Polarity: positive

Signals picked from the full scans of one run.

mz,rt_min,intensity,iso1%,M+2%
560.498,15.02,3.7e1,-,-
676.639,15.02,2.3e1,-,-
684.622,15.02,1.9e1,-,-
654.589,15.02,1.7e1,-,-
541.541,15.02,1.5e1,-,-
545.477,15.02,1.3e1,-,-
703.688,15.02,9.1e0,-,-
565.531,15.03,2.8e1,-,-
500.499,15.03,1.6e1,-,-
718.706,15.03,9.1e0,-,-
751.477,15.03,9.1e0,-,-
590.553,15.04,4.3e1,-,-
480.443,15.04,3.6e1,-,-
660.637,15.04,3.1e1,-,-
561.501,15.04,2.5e1,-,-
680.660,15.04,1.7e1,-,-
625.640,15.04,1.6e1,-,-
677.634,15.04,1.4e1,-,-
185.112,15.04,8.1e0,-,-
606.583,15.04,5.1e1,-,-
484.474,15.04,3.5e1,-,-
492.435,15.04,2.9e1,-,-
535.480,15.04,2.5e1,-,-
101.506,15.04,2.4e1,-,-
117.954,15.04,1.7e1,-,-
689.648,15.04,1.5e1,-,-
286.898,15.04,1.0e1,-,-
442.426,15.04,9.1e0,-,-
526.518,15.05,4.0e1,-,-
466.432,15.05,2.0e1,-,-
509.484,15.05,2.0e1,-,-
556.455,15.05,1.5e1,-,-
510.485,15.06,6.6e1,-,-
457.323,15.06,1.8e1,-,-
513.506,15.06,1.7e1,-,-
568.560,15.07,4.3e1,-,-
223.980,15.07,4.3e1,-,-
518.457,15.07,3.8e1,-,-
621.598,15.07,2.3e1,-,-
137.964,15.07,1.8e1,-,-
558.496,15.08,3.4e1,-,-
586.532,15.08,2.3e1,-,-
101.006,15.09,3.6e1,-,-
138.974,15.09,3.5e1,-,-
581.563,15.09,3.1e1,-,-
241.882,15.09,2.1e1,-,-
140.956,15.09,1.5e1,-,-
555.549,15.09,1.5e1,-,-
555.419,15.09,1.2e1,-,-
399.298,15.09,9.1e0,-,-
522.487,15.09,6.6e1,-,-
548.500,15.09,5.8e1,-,-
648.622,15.09,3.7e1,-,-
616.566,15.09,3.6e1,-,-
572.499,15.09,3.2e1,-,-
539.520,15.09,2.4e1,-,-
510.496,15.10,5.9e1,-,-
101.504,15.10,3.8e1,-,-
470.445,15.10,2.9e1,-,-
567.550,15.10,2.6e1,-,-
453.772,15.10,2.3e1,-,-
516.431,15.10,2.1e1,-,-
136.017,15.10,1.1e1,-,-
450.399,15.10,1.0e1,-,-
183.957,15.10,8.1e0,-,-
223.985,15.11,5.7e1,-,-
635.611,15.11,2.7e1,-,-
593.569,15.11,2.7e1,-,-
490.429,15.11,2.6e1,-,-
511.491,15.11,2.3e1,-,-
483.464,15.11,1.4e1,-,-
101.961,15.11,1.3e1,-,-
125.973,15.11,1.3e1,-,-
286.891,15.11,1.2e1,-,-
585.502,15.11,1.2e1,-,-
154.959,15.11,9.1e0,-,-
115.963,15.12,5.4e1,-,-
560.493,15.12,5.2e1,-,-
588.533,15.12,3.7e1,-,-
537.515,15.12,3.2e1,-,-
313.261,15.12,2.8e1,-,-
521.469,15.12,2.5e1,-,-
688.662,15.12,2.1e1,-,-
570.474,15.12,1.8e1,-,-
495.461,15.12,1.8e1,-,-
113.961,15.12,1.7e1,-,-
256.900,15.12,1.7e1,-,-
526.512,15.13,5.7e1,-,-
662.638,15.13,3.1e1,-,-
565.529,15.13,3.0e1,-,-
110.016,15.13,2.5e1,-,-
508.475,15.14,5.2e1,-,-
622.605,15.14,4.9e1,-,-
468.437,15.14,3.2e1,-,-
633.598,15.14,2.8e1,-,-
572.508,15.14,2.6e1,-,-
499.486,15.14,1.5e1,-,-
167.983,15.14,1.4e1,-,-
137.964,15.14,1.3e1,-,-
580.558,15.15,5.3e1,-,-
634.610,15.15,4.6e1,-,-
498.493,15.15,4.2e1,-,-
143.063,15.15,2.7e1,-,-
642.574,15.15,2.1e1,-,-
103.954,15.15,1.5e1,-,-
554.405,15.15,2.5e1,-,-
156.988,15.15,1.4e1,-,-
464.412,15.15,1.3e1,-,-
538.522,15.16,5.9e1,-,-
590.542,15.16,5.3e1,-,-
146.972,15.16,3.5e1,-,-
138.970,15.16,3.4e1,-,-
470.455,15.16,2.7e1,-,-
497.469,15.16,2.5e1,-,-
657.597,15.16,1.7e1,-,-
529.236,15.16,1.4e1,-,-
620.594,15.17,5.5e1,-,-
594.585,15.17,5.2e1,-,-
579.553,15.17,3.3e1,-,-
638.645,15.17,3.3e1,-,-
672.617,15.17,2.7e1,-,-
117.956,15.17,2.0e1,-,-
628.572,15.17,2.0e1,-,-
158.953,15.17,1.9e1,-,-
640.648,15.17,1.1e1,-,-
558.481,15.18,3.2e1,-,-
589.521,15.18,2.2e1,-,-
686.653,15.18,1.9e1,-,-
556.470,15.18,1.6e1,-,-
226.950,15.18,1.4e1,-,-
560.503,15.19,5.4e1,-,-
223.982,15.19,4.5e1,-,-
596.593,15.19,3.7e1,-,-
577.532,15.19,3.0e1,-,-
156.983,15.19,2.0e1,-,-
710.636,15.19,1.4e1,-,-
100.008,15.20,6.3e1,-,-
507.256,15.20,5.8e1,-,-
145.952,15.20,5.4e1,-,-
650.641,15.20,3.8e1,-,-
607.578,15.20,3.1e1,-,-
553.533,15.20,2.9e1,-,-
494.801,15.20,2.0e1,-,-
571.466,15.20,1.6e1,-,-
274.894,15.20,8.1e0,-,-
482.457,15.20,4.6e1,-,-
632.586,15.20,4.6e1,-,-
636.625,15.20,4.5e1,-,-
142.987,15.20,4.4e1,-,-
515.344,15.20,3.9e1,-,-
547.489,15.20,2.9e1,-,-
583.576,15.20,2.6e1,-,-
117.960,15.20,2.3e1,-,-
645.592,15.20,1.9e1,-,-
604.565,15.21,4.3e1,-,-
530.453,15.21,2.6e1,-,-
504.441,15.21,2.4e1,-,-
699.620,15.21,1.3e1,-,-
589.531,15.22,3.3e1,-,-
706.697,15.22,2.2e1,-,-
559.356,15.22,1.6e1,-,-
101.067,15.23,6.4e1,-,-
606.583,15.23,5.6e1,-,-
520.469,15.23,5.5e1,-,-
565.535,15.23,4.2e1,-,-
533.474,15.23,2.2e1,-,-
528.536,15.23,2.0e1,-,-
369.288,15.24,4.4e1,-,-
549.505,15.24,3.9e1,-,-
642.568,15.24,3.0e1,-,-
556.563,15.24,2.6e1,-,-
573.495,15.24,2.4e1,-,-
483.466,15.24,1.7e1,-,-
510.379,15.24,1.5e1,-,-
714.652,15.24,1.4e1,-,-
660.611,15.25,4.7e1,-,-
630.577,15.25,3.9e1,-,-
138.974,15.25,3.6e1,-,-
572.504,15.25,3.4e1,-,-
595.586,15.25,3.0e1,-,-
516.435,15.25,2.7e1,-,-
654.595,15.25,2.1e1,-,-
530.439,15.25,1.7e1,-,-
442.427,15.25,1.4e1,-,-
709.721,15.25,1.0e1,-,-
602.545,15.26,4.7e1,-,-
223.984,15.26,4.3e1,-,-
551.525,15.26,4.1e1,-,-
633.578,15.26,2.7e1,-,-
609.586,15.26,2.6e1,-,-
615.533,15.26,2.4e1,-,-
513.494,15.26,2.4e1,-,-
555.541,15.26,2.4e1,-,-
478.417,15.26,2.0e1,-,-
167.988,15.26,1.7e1,-,-
560.498,15.26,5.7e1,-,-
623.620,15.26,3.1e1,-,-
523.496,15.26,3.0e1,-,-
688.651,15.26,2.5e1,-,-
514.508,15.26,2.1e1,-,-
